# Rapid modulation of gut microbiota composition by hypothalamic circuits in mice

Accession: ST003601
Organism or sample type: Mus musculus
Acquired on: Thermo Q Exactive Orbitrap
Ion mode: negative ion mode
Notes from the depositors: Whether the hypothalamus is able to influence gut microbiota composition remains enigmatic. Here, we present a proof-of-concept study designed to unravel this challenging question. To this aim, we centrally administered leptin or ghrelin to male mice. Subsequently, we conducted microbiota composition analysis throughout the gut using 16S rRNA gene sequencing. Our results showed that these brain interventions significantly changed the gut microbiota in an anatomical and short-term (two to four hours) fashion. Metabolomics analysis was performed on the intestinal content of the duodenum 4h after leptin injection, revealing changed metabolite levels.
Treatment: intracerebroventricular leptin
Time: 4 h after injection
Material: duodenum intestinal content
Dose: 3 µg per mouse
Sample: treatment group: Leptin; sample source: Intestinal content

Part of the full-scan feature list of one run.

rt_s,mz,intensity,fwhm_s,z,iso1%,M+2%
1417,136.0528,3.0e4,26,-,-,-
1421,68.9952,2.9e5,13,-,-,-
1421,112.0417,4.8e4,51,-,-,-
1421,69.0095,4.5e4,97,-,-,-
1421,82.9467,3.7e4,110,-,-,-
1421,213.9172,3.1e4,39,-,-,-
1421,143.0362,2.9e4,26,-,-,-
1424,90.9809,4.5e5,16,-,-,-
1424,102.0206,2.5e5,13,-,-,-
1424,107.9951,7.2e4,463,-,-,-
1424,113.0258,6.4e4,74,-,-,-
1424,147.0311,6.2e4,97,-,-,-
1424,174.0417,4.0e4,42,-,-,-
1424,140.0366,3.9e4,39,-,-,-
1427,130.0886,7.7e5,13,-,-,-
1427,207.0516,5.2e5,13,-,-,-
1427,209.0673,3.4e5,13,-,-,-
1427,148.0450,2.4e5,32,-,-,-
1427,195.0519,2.3e5,13,-,-,-
1427,88.0413,2.3e5,16,-,-,-
1427,161.0467,2.0e5,23,-,-,-
1427,101.0255,1.3e5,26,-,-,-
1427,179.0571,1.3e5,23,-,-,-
1427,193.0362,1.1e5,26,-,-,-
1427,126.0210,5.2e4,77,-,-,-
1427,115.0162,4.7e4,84,-,-,-
1427,248.0777,4.6e4,32,-,-,-
1427,450.2865,3.2e4,39,-,-,-
1430,194.9250,1.4e5,68,-,-,-
1430,326.9037,5.6e4,32,-,-,-
1430,90.9113,4.4e4,58,-,-,-
1430,292.9866,3.6e4,22,-,-,-
1430,119.0362,3.6e4,19,-,-,-
1430,118.0241,2.8e4,35,-,-,-
1430,254.0155,2.5e4,23,-,-,-
1433,245.8949,5.7e5,122,-,-,-
1433,192.9296,3.7e5,55,-,-,-
1433,146.9246,1.0e5,77,-,-,-
1433,182.9976,1.0e5,48,-,-,-
1433,260.9160,7.2e4,52,-,-,-
1433,148.9401,3.9e4,39,-,-,-
1433,243.0624,3.7e4,155,-,-,-
1433,277.9064,3.5e4,36,-,-,-
1437,129.0571,2.4e5,968,-,-,-
1437,92.9755,1.4e5,534,-,-,-
1437,226.9096,1.3e5,55,-,-,-
1437,209.9197,1.2e5,45,-,-,-
1437,247.8923,9.4e4,84,-,-,-
1437,328.9041,5.0e4,32,-,-,-
1437,84.9437,4.5e4,19,-,-,-
1437,173.9663,3.2e4,20,-,-,-
1440,148.9199,6.1e4,42,-,-,-
1440,72.9933,4.5e4,97,-,-,-
1440,136.8958,3.8e4,42,-,-,-
1440,163.9147,3.6e4,39,-,-,-
1443,91.0281,3.9e5,29,-,-,-
1443,228.9991,1.6e5,39,-,-,-
1443,94.9726,5.3e4,103,-,-,-
1446,90.9816,3.6e5,16,-,-,-
1446,162.9835,3.5e4,52,-,-,-
1450,228.9048,6.3e4,71,-,-,-
1450,173.0576,2.7e4,36,-,-,-
1453,467.3014,2.7e4,16,-,-,-
1456,220.8737,6.3e4,71,-,-,-
1456,137.0468,5.6e4,148,-,-,-
1456,190.9503,5.3e4,52,-,-,-
1456,112.0418,4.4e4,39,-,-,-
1459,91.0283,3.7e5,22,-,-,-
1459,187.0985,3.4e4,19,-,-,-
1463,91.0147,1.3e5,36,-,-,-
1463,259.9335,3.4e4,29,-,-,-
1469,128.0341,4.0e4,61,-,-,-
1472,68.9958,3.3e5,55,-,-,-
1472,197.0676,5.0e4,19,-,-,-
1472,73.9707,4.3e4,148,-,-,-
1472,241.9897,3.9e4,19,-,-,-
1475,211.9143,1.1e5,119,-,-,-
1475,130.9935,3.7e4,22,-,-,-
1475,242.9438,3.1e4,22,-,-,-
1475,343.8944,3.1e4,16,-,-,-
1479,91.0273,4.0e5,19,-,-,-
1479,187.8529,6.7e4,45,-,-,-
1479,131.0476,4.2e4,29,-,-,-
1479,151.0624,3.5e4,45,-,-,-
1479,129.0325,3.5e4,13,-,-,-
1479,119.0363,3.4e4,29,-,-,-
1479,139.0050,3.0e4,19,-,-,-
1479,310.9316,2.8e4,19,-,-,-
1482,92.0107,9.6e4,48,-,-,-
1482,91.0227,6.0e4,29,-,-,-
1482,219.8459,3.6e4,29,-,-,-
1482,148.9198,2.9e4,26,-,-,-
1482,173.0576,2.7e4,19,-,-,-
1485,68.9958,3.3e5,22,-,-,-
1485,96.0100,5.5e4,61,-,-,-
1485,88.0046,5.0e4,22,-,-,-
1485,299.9310,4.4e4,35,-,-,-
1485,178.9782,4.3e4,55,-,-,-
1485,140.0366,3.9e4,38,-,-,-
1488,90.9859,7.5e4,71,-,-,-
1491,90.9910,9.6e4,29,-,-,-
1491,187.8707,8.6e4,45,-,-,-
1491,238.9321,4.1e4,29,-,-,-
1491,90.9116,4.0e4,38,-,-,-
1491,154.0635,2.8e4,29,-,-,-
1495,152.9972,2.5e4,29,-,-,-
1498,90.9819,3.4e5,35,-,-,-
1498,258.9156,1.3e5,132,-,-,-
1498,187.8732,5.4e4,26,-,-,-
1498,189.8707,3.7e4,74,-,-,-
1501,163.8740,1.2e5,206,-,-,-
1501,199.8506,6.2e4,64,-,-,-
1501,192.8563,5.0e4,48,-,-,-
1501,159.9874,3.6e4,42,-,-,-
1504,228.9993,1.9e5,26,-,-,-
1504,217.8781,5.9e4,145,-,-,-
1507,400.2790,4.2e4,39,-,-,-
1507,256.9364,3.3e4,32,-,-,-
1511,240.9024,1.3e5,61,-,-,-
1511,210.8679,6.4e4,373,-,-,-
1511,188.9339,5.3e4,122,-,-,-
1514,68.9958,3.8e5,29,-,-,-
1514,187.8540,8.7e4,42,-,-,-
1514,213.9173,7.1e4,61,-,-,-
1514,195.9066,6.3e4,129,-,-,-
1517,129.9770,8.7e5,627,-,-,-
1517,91.0129,1.2e5,35,-,-,-
1517,182.9809,1.1e5,19,-,-,-
1517,239.9040,8.6e4,77,-,-,-
1517,191.8630,5.5e4,109,-,-,-
1517,94.9726,4.9e4,23,-,-,-
1517,292.8958,4.6e4,48,-,-,-
1517,184.9030,3.8e4,39,-,-,-
1520,343.8940,3.6e4,39,-,-,-
1520,134.0010,2.5e4,23,-,-,-
1523,122.8956,2.6e5,90,-,-,-
1523,168.8881,2.4e5,74,-,-,-
1523,213.8840,1.5e5,80,-,-,-
1523,188.8956,1.3e5,212,-,-,-
1523,94.0122,5.9e4,129,-,-,-
1523,241.9166,4.0e4,16,-,-,-
1523,666.1642,3.0e4,19,-,-,-
1523,163.9300,2.9e4,26,-,-,-
1527,146.9399,2.1e5,186,-,-,-
1530,212.8853,4.1e5,74,-,-,-
1530,207.9192,1.9e5,173,-,-,-
1530,214.8917,6.2e4,61,-,-,-
1530,214.9541,5.6e4,141,-,-,-
1530,327.0949,4.2e4,36,-,-,-
1533,186.8984,4.0e5,74,-,-,-
1533,157.0129,3.2e5,293,-,-,-
1533,224.9092,1.5e5,170,-,-,-
1533,172.8312,1.5e5,100,-,-,-
1533,195.8559,1.1e5,71,-,-,-
1533,146.9841,1.1e5,81,-,-,-
1533,453.3051,5.9e4,77,-,-,-
1533,213.9115,4.5e4,171,-,-,-
1533,127.0526,4.1e4,74,-,-,-
1537,68.9958,4.3e5,23,-,-,-
1537,197.8529,1.1e5,122,-,-,-
1537,170.8851,8.6e4,109,-,-,-
1537,199.8875,6.7e4,296,-,-,-
1537,299.9306,5.6e4,16,-,-,-
1537,178.9213,5.4e4,141,-,-,-
1537,143.0725,5.1e4,61,-,-,-
1537,172.9423,3.5e4,106,-,-,-
1540,149.0468,9.4e5,13,-,-,-
1540,193.0361,8.7e5,13,-,-,-
1540,131.0362,8.7e5,13,-,-,-
1540,161.0466,8.5e5,13,-,-,-
1540,116.0730,8.4e5,10,-,-,-
1540,158.0833,8.4e5,13,-,-,-
1540,129.0207,7.2e5,13,-,-,-
1540,73.0297,7.1e5,16,-,-,-
1540,116.0367,6.7e5,10,-,-,-
1540,163.0260,5.8e5,19,-,-,-
1540,146.0293,5.7e5,10,-,-,-
1540,147.0311,5.6e5,13,-,-,-
1540,119.0362,5.3e5,16,-,-,-
1540,102.0206,4.7e5,13,-,-,-
1540,126.0321,4.7e5,13,-,-,-
1540,142.0521,4.5e5,16,-,-,-
1540,144.0314,4.4e5,13,-,-,-
1540,90.9815,4.3e5,39,-,-,-
1540,205.8403,4.2e5,13,-,-,-
1540,88.0411,4.2e5,16,-,-,-
1540,207.8374,4.0e5,16,-,-,-
1540,146.0470,3.9e5,16,-,-,-
1540,197.0673,3.7e5,16,-,-,-
1540,145.0518,3.6e5,13,-,-,-
1540,172.0989,3.6e5,16,-,-,-
1540,144.0677,3.6e5,10,-,-,-
1540,187.1096,3.5e5,16,-,-,-
1540,113.0257,2.8e5,26,-,-,-
1540,187.0984,2.8e5,10,-,-,-
1540,151.0623,2.7e5,29,-,-,-
1540,220.9629,2.6e5,19,-,-,-
1540,165.0429,2.6e5,16,-,-,-
1540,201.1252,2.5e5,16,-,-,-
1540,91.0133,2.4e5,16,-,-,-
